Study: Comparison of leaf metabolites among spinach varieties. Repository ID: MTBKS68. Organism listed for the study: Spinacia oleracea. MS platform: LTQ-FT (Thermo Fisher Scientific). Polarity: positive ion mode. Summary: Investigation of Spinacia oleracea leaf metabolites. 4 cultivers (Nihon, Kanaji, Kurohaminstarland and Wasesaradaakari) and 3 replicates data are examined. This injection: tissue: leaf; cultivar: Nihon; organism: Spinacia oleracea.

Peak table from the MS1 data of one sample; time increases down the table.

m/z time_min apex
359.749 10.64 7.5e3
811.918 10.67 2.0e4
182.081 10.67 2.0e4
469.353 10.67 1.9e4
377.041 10.71 3.0e4
1119.723 10.71 1.9e4
223.107 10.71 1.5e4
198.185 10.71 1.2e4
493.116 10.71 1.1e4
553.595 10.71 7.5e3
279.159 10.71 6.8e3
726.358 10.71 4.9e3
810.399 10.74 1.5e4
189.018 10.77 6.1e3
810.949 10.77 4.0e3
294.263 10.80 1.4e4
195.087 10.80 8.6e3
524.197 10.80 6.6e3
236.164 10.80 4.4e3
173.128 10.82 1.1e4
376.042 10.82 1.1e4
266.232 10.85 4.0e4
249.206 10.85 1.6e4
307.080 10.85 1.3e4
304.640 10.85 7.6e3
236.184 10.88 1.7e4
753.064 10.88 8.0e3
304.636 10.88 4.7e3
266.232 10.92 3.5e4
379.038 10.92 1.6e4
1140.652 10.92 8.3e3
188.019 10.98 8.2e3
102.091 11.01 4.2e3
173.128 11.04 2.8e4
379.038 11.04 2.1e4
223.107 11.07 1.6e4
269.810 11.07 8.6e3
143.118 11.10 1.4e4
394.319 11.10 1.1e4
553.260 11.10 1.0e4
726.358 11.10 7.4e3
182.081 11.14 2.0e4
539.623 11.17 1.0e4
553.595 11.20 8.6e3
607.264 11.23 7.1e3
173.129 11.23 3.9e3
173.128 11.26 3.2e4
224.185 11.26 1.3e4
198.185 11.26 1.2e4
294.264 11.26 1.1e4
143.118 11.29 1.2e4
188.019 11.29 6.9e3
1495.705 11.32 9.5e3
812.417 11.36 6.6e3
266.232 11.39 3.7e4
539.615 11.39 9.1e3
394.325 11.39 7.3e3
360.149 11.42 6.9e3
810.934 11.45 6.5e3
469.353 11.48 1.8e4
235.182 11.48 9.1e3
391.284 11.51 1.8e4
382.029 11.51 7.2e3
294.264 11.55 9.0e3
540.946 11.59 1.9e4
236.183 11.59 1.5e4
1495.706 11.59 8.7e3
182.081 11.59 7.1e3
279.159 11.59 4.7e3
469.353 11.63 1.9e4
541.280 11.63 8.0e3
266.232 11.66 3.5e4
755.061 11.66 4.8e3
377.041 11.69 3.0e4
1118.720 11.69 2.7e4
376.042 11.69 1.1e4
611.212 11.69 6.7e3
609.299 11.69 6.4e3
540.612 11.72 3.2e4
249.206 11.72 1.5e4
391.284 11.72 1.4e4
1139.648 11.72 9.1e3
224.185 11.75 1.2e4
316.034 11.75 8.5e3
188.019 11.75 7.5e3
236.184 11.78 1.7e4
1103.699 11.78 6.2e3
378.042 11.83 8.6e3
380.300 11.86 3.1e4
173.126 11.89 3.8e4
174.131 11.89 1.8e4
609.259 11.89 1.5e4
132.101 11.89 1.3e4
199.191 11.92 1.6e4
236.184 11.92 1.5e4
474.218 11.92 1.2e4
132.102 11.97 3.5e4
376.043 12.05 1.2e4
223.105 12.08 1.9e4
143.118 12.08 1.4e4
393.033 12.10 2.0e4
612.207 12.13 2.1e4
224.185 12.13 1.1e4
380.032 12.16 4.3e4
469.353 12.16 1.7e4
610.210 12.16 1.5e4
1102.695 12.19 1.3e4
199.191 12.22 2.3e4
394.333 12.27 3.7e4
380.300 12.27 3.5e4
810.899 12.27 2.4e4
522.378 12.27 1.7e4
609.265 12.30 2.3e4
304.641 12.44 8.1e3
266.232 12.49 3.6e4
236.183 12.49 1.9e4
1120.726 12.49 1.2e4
174.132 12.49 7.6e3
188.019 12.49 6.9e3
377.041 12.52 2.7e4
324.207 12.52 9.8e3
143.118 12.52 9.5e3
611.214 12.55 6.0e3
391.284 12.58 1.5e4
224.185 12.58 1.3e4
294.264 12.58 1.2e4
469.353 12.61 2.2e4
249.206 12.61 1.4e4
195.087 12.61 8.3e3
609.264 12.65 1.4e4
198.185 12.65 9.9e3
224.185 12.68 1.4e4
308.269 12.68 6.3e3
380.037 12.68 4.1e3
405.208 12.73 5.9e3
753.064 12.73 5.4e3
236.184 12.76 1.8e4
609.300 12.76 4.8e3
380.023 12.76 3.6e3
189.018 12.76 3.5e3
538.127 12.79 1.5e4
142.097 12.79 9.6e3
188.019 12.79 6.6e3
377.041 12.82 2.6e4
198.185 12.82 1.1e4
376.044 12.82 8.9e3
224.185 12.85 1.2e4
424.180 12.85 9.8e3
266.232 12.88 3.8e4
391.284 12.88 1.7e4
279.158 12.88 6.3e3
143.118 12.91 1.3e4
199.190 12.95 1.6e4
142.097 12.95 1.0e4
209.128 13.01 1.3e4
266.232 13.04 3.7e4
249.206 13.04 1.8e4
168.102 13.07 1.4e4
224.185 13.07 1.3e4
209.128 13.10 1.6e4
394.170 13.10 1.6e4
266.232 13.13 4.3e4
207.159 13.21 6.5e3
236.184 13.24 1.7e4
541.281 13.24 1.1e4
359.748 13.24 7.8e3
173.128 13.24 6.4e3
811.902 13.24 5.8e3
424.181 13.27 3.5e4
430.191 13.27 1.9e4
609.299 13.27 5.7e3
188.019 13.27 5.4e3
1102.697 13.30 1.4e4
478.137 13.33 1.8e4
279.159 13.33 5.9e3
551.350 13.36 8.7e3
188.019 13.36 7.4e3
818.913 13.36 6.0e3
469.353 13.41 2.6e4
198.185 13.41 1.4e4
610.262 13.41 4.4e3
236.183 13.44 2.2e4
142.097 13.44 1.0e4
607.264 13.44 8.5e3
540.601 13.47 5.5e3
470.356 13.50 1.2e4
394.091 13.50 4.7e3
377.041 13.56 3.3e4
304.641 13.56 9.7e3
308.269 13.56 7.9e3
551.352 13.56 7.1e3
188.019 13.56 6.0e3
1118.663 13.56 3.6e3
249.206 13.59 2.0e4
324.207 13.64 8.4e3
812.419 13.64 8.3e3
173.128 13.67 5.3e3
380.023 13.67 4.7e3
143.118 13.70 1.3e4
239.212 13.70 5.7e3
391.284 13.73 1.7e4
224.185 13.73 1.2e4
1120.726 13.73 1.0e4
376.043 13.77 1.4e4
478.137 13.77 1.1e4
415.448 13.77 7.1e3
374.108 13.80 1.8e4
198.185 13.83 1.3e4
553.595 13.83 8.4e3
188.019 13.83 7.6e3
189.018 13.83 6.2e3
379.038 13.87 2.1e4
235.182 13.87 1.1e4
294.264 13.87 1.1e4
810.950 13.87 4.4e3
188.019 13.90 8.1e3
143.118 13.93 1.0e4
267.236 13.93 7.9e3
610.262 13.93 5.2e3
166.086 13.96 6.1e3
818.912 13.99 8.9e3
553.260 14.02 1.1e4
405.458 14.02 4.9e3
266.234 14.05 4.9e3
405.209 14.05 4.7e3
166.086 14.10 7.0e3
402.197 14.13 4.0e4
198.112 14.13 3.3e4
415.448 14.13 6.8e3
239.139 14.16 2.1e4
566.153 14.16 1.2e4
810.432 14.16 9.2e3
188.019 14.16 6.6e3
142.097 14.19 1.2e4
609.300 14.19 6.3e3
381.035 14.22 1.2e4
1140.652 14.22 8.7e3
188.017 14.22 3.9e3
377.041 14.25 3.5e4
224.185 14.25 1.7e4
249.206 14.25 1.6e4
818.411 14.25 1.0e4
195.087 14.25 9.3e3
811.381 14.25 7.5e3
433.127 14.25 6.7e3
239.212 14.25 6.1e3
1118.657 14.28 5.4e3
143.118 14.33 1.4e4
812.416 14.39 1.3e4
279.159 14.39 6.9e3
208.116 14.42 2.1e4
810.398 14.42 1.9e4
1139.648 14.45 1.1e4
188.019 14.45 7.0e3
460.193 14.47 3.4e4
414.284 14.50 2.6e4
379.038 14.50 2.3e4
1495.684 14.50 1.8e4
609.264 14.54 1.6e4
843.452 14.54 9.0e3
142.097 14.57 1.5e4
143.118 14.62 9.2e3
294.263 14.68 8.4e3
384.115 14.73 2.2e4
224.185 14.73 1.6e4
1123.676 14.73 6.7e3
810.399 14.76 1.5e4
142.097 14.76 1.2e4
818.411 14.76 9.5e3
380.022 14.76 4.2e3
415.197 14.79 1.0e4
236.184 14.82 2.7e4
1119.723 14.82 2.3e4
609.299 14.82 7.1e3
553.594 14.85 7.6e3
516.229 14.88 8.8e3
235.183 14.91 6.9e3
376.042 14.96 1.5e4
553.260 14.96 1.1e4
539.617 14.96 9.3e3
267.236 14.96 6.4e3
198.185 14.99 1.2e4
377.041 15.02 3.7e4
220.118 15.02 2.0e4
207.159 15.02 6.4e3
236.184 15.05 2.4e4
249.206 15.05 1.5e4
382.029 15.05 9.6e3
818.912 15.05 7.3e3
810.683 15.05 5.2e3
810.447 15.05 3.9e3
746.234 15.08 1.7e4
536.197 15.08 1.5e4
470.357 15.08 9.4e3
610.268 15.08 4.2e3
812.414 15.11 9.3e3
224.185 15.19 1.6e4
541.280 15.19 1.1e4
448.188 15.22 2.5e4
142.097 15.22 1.6e4
394.333 15.25 1.1e4
811.905 15.28 9.8e3
195.087 15.32 9.4e3
553.595 15.32 8.8e3
143.118 15.35 1.1e4
812.419 15.42 7.5e3
158.081 15.45 2.3e4
609.263 15.45 1.5e4
612.227 15.45 1.2e4
249.206 15.45 1.1e4
1495.694 15.45 1.0e4
188.019 15.45 8.2e3
621.276 15.45 6.6e3
199.107 15.48 1.7e4
315.155 15.48 1.4e4
142.097 15.50 1.7e4
435.226 15.50 1.3e4
236.184 15.53 3.0e4
158.081 15.53 1.7e4
378.041 15.53 6.6e3
199.108 15.56 1.6e4
249.206 15.56 1.5e4
766.353 15.56 8.5e3
551.350 15.56 8.4e3
1103.700 15.56 8.2e3
610.264 15.56 5.0e3
1118.720 15.59 3.4e4
376.042 15.59 1.6e4
539.625 15.59 1.0e4
394.327 15.59 9.0e3
189.018 15.62 6.5e3
394.338 15.67 7.9e3
379.038 15.70 2.5e4
198.185 15.70 1.4e4
143.118 15.70 1.1e4
236.184 15.73 2.9e4
607.264 15.73 7.7e3
266.235 15.73 5.0e3
224.185 15.77 1.7e4
810.432 15.77 9.8e3
810.949 15.77 6.5e3
536.197 15.83 3.0e4
553.261 15.83 9.0e3
394.331 15.88 7.7e3
142.097 15.92 1.7e4
381.035 15.92 1.3e4
812.418 15.92 8.9e3
215.850 15.92 7.4e3
753.063 15.92 5.0e3
256.175 15.95 1.6e4
235.183 15.95 1.1e4
304.641 15.98 1.1e4
188.019 15.98 8.3e3
189.018 15.98 6.3e3
540.946 16.01 2.8e4
380.023 16.01 6.5e3
379.038 16.05 2.3e4
376.029 16.05 1.8e4
811.380 16.05 8.8e3
405.208 16.05 6.4e3
236.184 16.10 2.1e4
474.218 16.13 2.0e4
235.177 16.13 1.6e4
378.026 16.13 1.4e4
342.175 16.16 3.2e4
294.264 16.16 1.1e4
812.418 16.16 7.1e3
611.268 16.16 3.8e3
325.149 16.19 9.8e3
188.018 16.19 7.8e3
377.037 16.19 5.1e3
786.163 16.22 1.9e4
376.043 16.22 1.5e4
609.263 16.22 1.5e4
195.087 16.22 5.3e3
224.185 16.26 1.8e4
336.816 16.29 3.0e4
346.159 16.29 2.6e4
811.435 16.29 9.4e3
359.752 16.29 9.0e3
810.898 16.33 1.4e4
394.322 16.36 8.8e3
239.212 16.36 7.5e3
517.227 16.39 3.1e4
460.090 16.39 2.3e4
413.141 16.39 2.3e4
810.377 16.39 1.8e4
249.206 16.39 1.7e4
143.118 16.39 1.3e4
235.182 16.39 1.2e4
236.184 16.42 3.1e4
142.097 16.42 1.7e4
609.264 16.42 1.6e4
1120.728 16.42 1.2e4
207.159 16.42 6.5e3
540.601 16.42 3.9e3
386.202 16.45 4.2e4
539.622 16.45 1.0e4
382.029 16.45 8.6e3
610.210 16.48 8.6e3
